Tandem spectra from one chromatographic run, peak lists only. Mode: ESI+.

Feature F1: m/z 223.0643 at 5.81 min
97.940|28 113.970|29 115.055|31 119.050|40 132.003|27 132.958|32 139.011|28 139.978|29 150.024|27 151.025|49 152.030|46 154.067|30 158.967|31 159.974|32 161.042|26 162.002|36 162.968|36 166.947|27 169.039|66 169.902|27 173.012|30 178.071|29 178.966|49 179.965|29 180.085|37 183.927|28 191.000|53 192.996|31 194.998|29 195.947|30 197.971|45 206.977|36 207.029|53 208.033|27 209.010|100 211.016|45

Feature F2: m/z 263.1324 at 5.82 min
67.028|37 97.977|38 97.991|38 100.965|39 104.051|39 107.083|40 109.057|38 118.996|43 121.105|40 123.931|40 132.960|73 140.007|36 145.101|42 149.043|69 162.129|39 167.056|67 171.979|43 172.997|50 180.924|48 191.004|62 191.074|42 191.998|54 193.017|83 194.960|36 194.985|39 209.010|57 210.109|40 211.027|62 212.998|37 215.095|38 225.039|100 227.022|83 234.079|38 235.089|37 243.012|36

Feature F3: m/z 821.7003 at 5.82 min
76.987|11 138.026|9 144.071|11 165.102|8 171.080|9 172.143|9 197.099|11 254.991|8 262.186|10 285.134|9 288.927|9 321.153|10 351.013|10 352.920|9 355.108|12 356.064|10 395.147|9 396.429|11 408.817|10 417.232|9 421.245|8 422.341|100 423.345|54 424.332|22 424.381|8 424.422|8 425.328|15 450.107|8 477.272|8 513.689|10 559.448|11 563.307|9 578.271|8 579.414|8 595.225|10 820.002|11

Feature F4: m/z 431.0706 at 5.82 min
99.921|24 102.093|24 133.019|26 142.989|26 166.075|28 167.051|25 174.134|24 193.058|25 207.996|24 217.998|29 229.177|25 239.135|25 242.935|24 255.141|25 257.110|30 260.049|26 262.920|24 272.981|27 281.112|26 282.047|24 285.977|24 289.100|26 305.121|24 311.290|36 326.971|44 329.950|24 341.255|26 344.975|100 345.970|36 359.005|28 380.968|27 393.047|25 398.300|28 400.008|24 429.301|29 429.390|24

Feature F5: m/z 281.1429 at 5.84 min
89.061|21 91.061|22 106.892|19 108.926|18 132.073|18 133.053|19 136.923|20 149.015|19 149.045|43 149.129|21 151.021|44 153.023|22 157.105|20 165.072|17 167.083|20 168.065|21 169.035|29 171.034|19 186.082|19 190.999|39 191.041|18 194.007|20 194.995|18 206.981|23 207.068|68 208.072|18 209.004|18 215.090|18 223.061|100 224.064|41 225.057|31 227.021|20 228.019|42 237.088|21 265.027|20 268.977|40

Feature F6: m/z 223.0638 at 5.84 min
91.058|25 109.042|26 114.868|31 115.951|25 116.936|37 118.997|54 131.925|23 134.943|27 134.994|28 135.014|31 143.082|31 147.079|26 149.041|27 151.025|50 153.010|28 155.016|23 157.033|23 161.047|28 161.103|29 162.966|54 163.067|24 164.986|44 174.949|39 176.958|26 176.988|35 177.077|28 180.948|25 190.999|60 192.002|47 195.997|24 196.983|30 207.034|82 208.024|48 209.009|100 211.004|32 221.089|24

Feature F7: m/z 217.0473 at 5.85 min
90.908|70 97.994|100 103.060|91 114.953|47 128.062|61 128.975|70 132.051|72 132.845|84 132.962|52 132.978|88 149.041|80 160.939|59 161.110|50 165.010|80 165.036|66 167.111|72 168.100|61 173.972|78 191.990|81 195.917|45 201.091|45 203.143|70 204.981|73 209.006|73 213.047|80

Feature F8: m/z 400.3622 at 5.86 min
102.075|5 103.058|7 105.053|4 130.105|5 131.087|13 137.118|4 146.099|8 148.116|12 149.101|9 150.103|5 152.096|4 170.135|7 172.150|86 173.150|12 174.142|5 178.164|4 190.161|12 206.104|4 211.133|4 245.985|4 253.016|4 261.012|3 271.013|6 271.023|5 276.960|3 279.185|4 283.261|8 311.295|5 344.984|4 357.305|4 373.449|4 382.028|4 382.250|5 382.348|100 383.352|30 384.349|10

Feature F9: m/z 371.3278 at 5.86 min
99.060|7 100.989|8 123.113|9 129.077|7 146.098|12 146.120|9 156.075|11 165.097|8 183.132|8 184.210|7 205.149|7 207.045|7 211.058|7 211.213|8 211.992|7 212.995|7 223.035|8 223.178|8 224.022|8 224.057|7 225.062|8 231.053|8 268.262|100 269.270|32 269.297|8 270.944|7 272.964|8 288.978|8 290.976|8 295.983|10 314.268|9 324.320|9 324.992|8 333.958|7 349.298|7 356.297|19

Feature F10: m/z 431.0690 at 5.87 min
95.092|33 123.012|35 126.103|32 133.104|31 135.012|33 135.119|34 136.112|35 145.017|32 177.162|31 189.119|31 198.999|31 215.072|39 223.046|34 225.039|37 249.993|33 251.186|31 268.978|46 283.044|33 308.968|34 309.982|38 311.284|60 326.962|37 328.952|33 344.975|100 345.975|39 358.041|33 363.131|35 365.161|35 369.219|33 372.013|42 398.339|33 407.128|41 410.104|35 415.129|36 427.401|41 428.408|65

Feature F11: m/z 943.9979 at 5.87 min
187.071|59 227.056|63 241.147|76 242.152|60 269.007|67 281.830|100 289.221|64 325.137|64 343.142|67 376.190|67 397.102|79 403.311|67 409.951|59 413.276|60 416.094|67 426.978|61 443.060|73 455.128|93 486.416|86 491.499|70 493.092|81 513.526|70 531.067|70 531.892|61 547.780|64 559.015|74 586.048|61 589.292|71 597.293|64 608.871|81 614.950|61 644.231|76 647.257|80 660.656|64 734.001|73 789.157|66

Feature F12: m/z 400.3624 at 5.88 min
45.031|3 83.985|3 100.061|2 102.071|3 103.061|6 119.081|4 128.091|3 131.088|8 146.099|4 148.114|8 149.100|12 149.931|3 167.045|3 170.136|5 172.151|65 173.154|18 174.147|5 190.158|10 192.798|3 195.185|3 210.224|4 238.970|3 253.016|4 254.963|4 270.278|3 283.263|7 296.918|3 312.940|4 326.969|3 330.954|5 340.300|5 382.350|100 383.351|21 384.350|6 385.356|4 400.362|13

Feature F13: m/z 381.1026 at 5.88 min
100.110|33 107.081|27 133.051|25 169.011|26 172.152|100 193.003|29 212.992|27 213.105|25 214.160|26 227.050|55 227.083|29 227.107|33 229.007|57 230.002|27 230.986|29 231.083|29 235.081|26 254.018|26 265.088|29 269.023|31 276.970|35 282.154|43 283.031|30 285.003|27 289.002|30 290.315|29 298.118|34 307.192|27 308.993|26 313.201|46 318.254|28 321.076|30 324.116|26 336.157|30 341.277|26 379.099|28

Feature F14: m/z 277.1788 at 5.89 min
53.949|47 72.994|71 75.035|64 105.038|62 106.071|59 107.091|48 117.078|44 123.135|46 124.973|45 130.997|49 132.959|47 133.014|44 134.094|59 146.061|46 149.023|60 149.061|53 151.048|53 155.011|47 163.077|44 164.939|47 167.037|46 173.141|69 190.077|44 200.930|48 206.976|47 208.952|44 211.023|51 215.110|55 220.964|57 223.069|57 224.010|58 227.014|48 236.856|54 236.941|100 244.037|52 277.177|57

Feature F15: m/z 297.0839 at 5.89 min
110.071|30 128.076|34 135.086|30 135.126|34 151.031|30 156.167|37 183.121|37 189.072|34 190.999|29 192.001|34 193.022|35 194.999|43 205.015|31 206.982|35 207.032|81 210.014|56 210.954|43 223.065|57 225.045|59 227.020|39 228.972|34 240.885|37 242.947|30 244.018|32 248.991|52 249.982|30 250.004|39 252.944|30 265.019|44 265.201|30 267.003|75 268.001|100 268.021|40 281.049|48 283.029|71 287.007|31

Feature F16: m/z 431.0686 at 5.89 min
97.993|25 123.049|27 124.112|25 129.086|25 131.056|26 131.090|31 131.884|30 137.100|26 148.072|35 149.041|29 149.070|31 151.015|25 151.080|26 154.081|27 155.100|26 167.061|46 180.053|25 184.148|28 227.034|27 228.990|25 236.975|25 255.052|30 268.821|25 278.239|25 298.019|25 299.056|27 321.130|25 323.253|36 326.962|100 338.033|26 344.982|77 345.982|39 346.018|26 346.967|30 399.996|27 429.422|35

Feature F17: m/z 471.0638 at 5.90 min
93.076|63 100.927|66 126.986|61 130.986|67 142.047|70 146.097|67 149.040|62 155.093|73 161.115|62 165.990|60 166.121|100 172.146|68 173.039|63 196.003|68 199.086|70 206.976|59 208.036|79 225.056|63 231.186|73 248.094|62 262.028|67 284.083|67 293.219|76 317.029|60 321.165|70 328.961|67 331.210|61 364.979|63 384.956|62 388.962|76 389.068|61 403.168|68 416.922|60 417.031|71 451.264|60 452.358|61

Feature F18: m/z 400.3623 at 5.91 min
103.058|10 104.057|3 121.066|4 131.091|5 146.099|15 148.116|9 149.098|6 150.106|4 170.135|4 172.151|65 173.152|10 174.148|9 178.164|4 190.162|6 194.988|5 225.059|4 227.245|4 268.989|5 269.013|7 270.975|5 271.031|6 283.263|8 285.015|4 299.923|6 324.980|4 328.984|5 330.951|4 340.316|5 344.974|4 356.302|4 377.115|4 382.351|100 383.352|31 384.349|6 398.411|4 400.360|12

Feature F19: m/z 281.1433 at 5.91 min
46.901|12 90.959|12 109.097|14 109.981|15 115.009|15 133.013|33 135.924|14 149.022|16 149.046|23 151.023|24 155.998|14 158.058|15 169.035|26 171.948|12 175.931|15 185.186|15 190.961|12 191.000|44 194.996|15 207.070|92 208.030|18 209.012|29 210.071|18 211.030|14 222.949|14 222.976|12 223.062|100 224.063|48 225.050|26 225.070|21 227.023|33 229.018|18 239.064|13 246.072|12 253.115|14 267.015|13

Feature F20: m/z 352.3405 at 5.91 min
99.062|67 109.014|43 128.062|77 144.121|45 167.070|53 167.108|55 188.122|36 199.111|44 201.122|37 206.982|39 208.865|46 209.015|46 209.093|48 213.001|47 219.757|44 223.053|46 225.036|100 226.012|53 226.051|60 232.076|38 253.080|52 254.106|52 254.963|39 260.989|48 261.259|37 267.145|40 270.019|41 273.142|48 283.029|40 285.137|39 304.812|49 309.080|46 313.004|59 314.099|40 316.939|39 350.311|39

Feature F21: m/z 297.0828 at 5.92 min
51.955|32 62.952|33 111.982|32 121.024|26 121.098|30 131.087|30 137.095|26 147.067|27 191.000|27 192.979|35 194.131|32 194.913|28 197.132|30 210.983|29 224.034|33 225.040|66 225.071|29 225.991|30 227.027|50 229.003|60 240.943|29 241.030|32 245.060|28 247.090|36 247.979|36 263.069|33 265.019|58 266.997|68 267.948|32 268.003|33 282.055|44 283.032|100 283.143|30 284.026|52 285.964|27 286.008|27

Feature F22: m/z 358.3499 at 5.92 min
120.080|24 137.097|26 151.019|38 153.007|24 173.107|32 189.965|29 191.888|28 192.981|100 193.981|29 195.075|27 197.053|26 205.027|27 210.989|80 211.023|53 211.996|44 222.929|24 223.012|26 224.019|25 225.040|34 228.043|27 228.997|89 230.926|25 232.997|25 236.045|24 242.929|28 245.035|24 248.944|27 249.214|34 268.978|25 295.930|25 299.064|24 326.992|28 331.210|30 340.336|24 344.974|26 345.991|24

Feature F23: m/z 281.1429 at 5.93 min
75.959|11 107.089|11 108.999|11 119.085|12 120.910|13 125.002|11 133.018|16 134.016|12 134.939|10 147.067|17 149.045|23 151.023|51 155.011|12 165.187|10 167.056|15 169.034|16 169.060|12 169.117|12 172.143|11 175.028|12 176.985|11 199.111|13 207.024|13 207.067|50 208.028|15 209.011|32 211.018|17 211.130|12 223.062|100 224.065|32 225.046|22 225.071|18 227.025|14 230.038|11 241.030|11 243.127|11

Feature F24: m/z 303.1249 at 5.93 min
114.955|28 116.934|32 117.063|25 119.096|26 143.089|30 147.080|25 148.123|27 149.046|33 151.026|34 151.991|26 156.092|30 172.147|45 179.084|28 181.982|45 189.086|37 190.997|25 192.037|29 193.008|25 193.979|28 205.004|26 209.064|29 211.023|34 212.998|26 215.093|27 224.028|30 225.110|26 229.005|31 233.019|25 252.963|26 266.193|38 268.979|100 278.993|25 284.034|25 285.009|39 286.243|26 300.985|29

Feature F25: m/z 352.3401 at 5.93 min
100.064|28 113.078|32 115.056|28 121.101|27 123.113|27 139.109|32 144.095|27 151.019|33 151.068|27 157.107|30 158.076|34 159.120|27 171.037|31 175.028|31 175.057|38 176.116|28 184.116|34 196.998|28 207.038|55 208.136|32 213.013|27 223.062|43 225.042|100 230.938|28 233.070|35 246.072|27 255.011|26 258.915|34 281.053|54 292.025|42 303.038|34 303.997|36 304.962|34 305.977|30 308.203|27 311.353|27

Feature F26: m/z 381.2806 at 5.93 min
100.086|66 104.899|57 119.063|46 135.077|52 144.087|51 145.096|52 149.039|56 166.993|48 169.009|56 169.035|50 172.154|100 173.144|44 197.043|46 197.082|47 197.121|44 209.081|52 223.024|75 235.871|50 237.088|57 247.118|52 251.993|44 268.981|50 270.995|47 271.039|54 276.200|47 282.956|55 291.006|55 292.005|53 317.226|53 323.046|57 323.264|66 324.936|46 328.102|53 330.950|68 331.204|81 335.064|50

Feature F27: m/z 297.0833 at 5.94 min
105.070|32 131.091|23 143.006|25 148.992|41 149.017|27 155.001|31 163.906|30 167.037|26 167.074|31 168.988|24 169.060|24 173.047|28 174.930|33 175.986|26 177.157|24 178.034|27 196.109|23 207.022|40 209.014|50 222.116|23 223.057|23 225.040|45 226.069|28 226.974|26 227.059|24 236.990|30 248.990|37 251.005|41 252.954|23 255.001|25 265.024|61 266.998|100 267.998|39 277.017|24 283.032|44 284.010|29

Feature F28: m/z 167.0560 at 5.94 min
103.987|8 115.002|10 116.002|20 116.936|39 120.982|10 133.015|44 148.990|24 150.043|19 151.023|100 151.048|21 152.015|26 152.830|11 152.973|25 153.025|23 157.127|19 158.907|3 167.052|26

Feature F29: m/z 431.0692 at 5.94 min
108.081|18 174.069|17 177.051|17 178.069|20 225.039|25 227.022|31 243.037|18 253.017|20 257.069|18 263.137|18 268.981|20 285.006|21 286.011|17 294.955|18 303.048|19 306.227|17 311.286|39 312.303|23 326.282|20 326.967|57 335.931|19 340.315|19 344.980|100 345.975|24 346.976|23 356.294|17 365.956|19 371.948|17 384.360|17 386.335|19 400.020|21 400.951|18 408.701|19 428.414|22 429.316|17 429.403|33

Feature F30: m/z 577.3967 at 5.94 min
98.062|54 149.024|55 155.068|51 168.038|53 172.060|54 224.052|51 238.929|51 243.115|100 245.228|53 267.021|54 290.030|69 291.122|54 295.976|55 319.017|71 321.840|51 323.050|52 323.225|53 333.225|51 341.008|51 356.136|60 359.025|56 363.205|56 369.028|51 372.938|60 380.115|67 399.249|55 482.469|55 487.198|56 499.942|55 531.044|54 538.475|59 554.006|57 575.365|56 575.390|67 575.414|53 575.520|55

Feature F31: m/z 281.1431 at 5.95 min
104.875|8 114.950|13 119.083|9 132.969|8 133.012|22 135.121|10 148.116|8 149.046|26 150.987|10 151.024|8 153.031|8 154.000|13 162.968|8 167.054|28 169.035|27 171.034|8 175.133|9 188.996|8 190.999|17 195.027|9 204.060|8 207.031|11 207.068|79 208.064|12 209.067|9 210.008|8 211.025|21 223.063|100 224.066|18 226.076|11 227.036|10 227.099|8 234.965|8 236.060|8 246.975|8 279.286|9

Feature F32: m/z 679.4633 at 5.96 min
105.961|5 144.083|7 152.131|6 205.001|5 205.146|5 215.151|6 223.151|5 227.039|5 246.101|5 254.157|5 271.131|5 279.103|5 305.209|6 318.253|7 319.219|5 321.180|6 321.245|7 331.194|5 361.999|6 382.276|5 422.343|10 499.067|5 501.687|5 505.520|6 506.947|5 520.013|6 550.833|5 563.364|5 571.306|5 588.048|5 643.122|5 666.583|5 675.810|5 677.181|6 677.310|8 679.460|100

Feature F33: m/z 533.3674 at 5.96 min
103.050|6 120.090|6 147.089|7 148.123|5 165.100|6 167.948|6 172.153|9 188.057|6 190.195|6 203.112|11 207.028|5 223.157|7 225.033|6 226.880|5 234.192|5 262.122|6 263.027|5 270.996|6 275.032|5 277.209|7 282.959|5 314.939|6 345.979|8 367.075|5 394.926|7 400.203|6 404.967|7 417.089|5 438.481|6 452.926|6 476.313|6 483.063|5 491.028|7 531.389|5 531.403|11 533.364|100

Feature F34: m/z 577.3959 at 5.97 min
75.028|9 99.045|10 133.090|10 135.084|8 144.119|16 153.092|9 159.836|8 165.095|9 179.054|8 196.137|10 199.089|8 206.996|9 211.119|8 228.197|8 268.978|9 277.147|8 277.209|9 300.223|9 323.243|9 338.019|9 339.278|9 348.010|10 353.182|9 360.937|9 398.229|8 405.243|10 409.163|9 413.248|9 421.192|9 422.127|8 468.374|10 475.450|10 485.527|9 539.246|8 541.187|9 577.393|100

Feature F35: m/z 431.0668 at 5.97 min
103.058|22 112.996|22 147.071|24 149.043|23 151.022|57 163.113|22 172.099|23 197.029|23 207.026|21 209.009|25 223.036|24 224.037|23 224.067|21 227.019|36 267.000|41 268.978|58 277.978|22 283.143|25 290.027|26 299.235|22 307.143|22 311.289|57 311.989|28 315.094|21 326.965|45 327.967|30 342.995|23 344.974|100 345.979|24 346.971|41 347.979|25 402.963|27 411.290|22 421.180|22 421.278|23 429.412|43

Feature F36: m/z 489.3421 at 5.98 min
104.104|4 133.060|5 136.047|5 139.112|4 147.066|5 149.024|7 149.049|4 150.042|4 155.018|5 192.979|4 203.146|5 207.881|4 211.019|4 213.033|6 225.044|7 253.001|4 260.105|4 266.028|5 281.092|6 287.149|4 301.209|5 302.962|4 303.152|4 312.985|4 321.996|4 322.943|5 343.219|5 344.999|9 360.963|5 373.169|4 398.133|4 401.118|5 409.155|4 425.133|5 463.284|4 489.340|100

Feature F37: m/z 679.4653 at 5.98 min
132.969|3 139.077|4 145.120|4 149.100|4 206.945|4 225.041|4 233.152|4 237.162|4 243.127|4 284.201|4 286.146|5 322.366|4 337.080|6 337.208|4 340.256|4 377.267|4 377.313|4 382.351|4 390.870|4 397.031|5 399.201|4 406.308|4 422.347|8 424.008|4 424.338|4 435.169|4 498.320|4 534.344|4 557.320|4 561.524|4 636.266|5 654.065|5 655.057|4 677.414|4 677.514|4 679.459|100

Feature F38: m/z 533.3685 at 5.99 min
94.078|5 121.874|5 144.102|5 169.066|5 172.153|9 173.152|6 173.864|5 195.124|7 213.018|6 235.020|5 241.054|7 244.164|5 245.032|5 251.076|5 260.954|5 269.145|5 295.173|5 319.141|5 327.950|5 331.004|5 340.058|6 346.983|6 354.749|5 356.992|5 370.787|6 371.952|5 388.080|5 407.267|5 440.010|5 444.715|5 451.226|5 490.402|5 500.213|5 511.505|6 531.382|8 533.365|100

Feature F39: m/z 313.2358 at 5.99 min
133.102|14 137.014|13 143.080|14 145.101|15 146.068|16 150.973|14 158.927|13 169.096|14 171.106|14 174.951|15 187.085|13 190.953|16 191.000|23 192.005|13 195.120|13 196.126|13 203.180|14 207.033|20 208.036|26 209.020|19 209.078|16 209.136|17 211.142|14 223.061|20 224.055|13 225.042|100 225.066|14 240.950|13 250.171|15 256.190|14 258.934|13 265.017|13 266.960|14 295.313|13 299.064|20 313.232|14

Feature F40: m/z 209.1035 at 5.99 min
87.997|41 111.081|32 114.949|36 118.997|53 119.022|37 124.980|43 126.032|33 131.068|43 133.014|40 133.050|86 134.007|37 135.028|68 136.028|41 136.958|43 138.007|37 146.968|38 147.927|45 149.048|34 150.045|36 150.973|43 151.025|100 152.029|38 154.994|46 158.990|38 167.055|33 168.056|38 169.036|98 170.029|70 175.022|37 176.985|51 179.107|38 180.988|38 186.104|38 201.038|34 205.004|50 206.976|37

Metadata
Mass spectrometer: maXis
Run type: blank
Study: ICBG Stuffs Upload
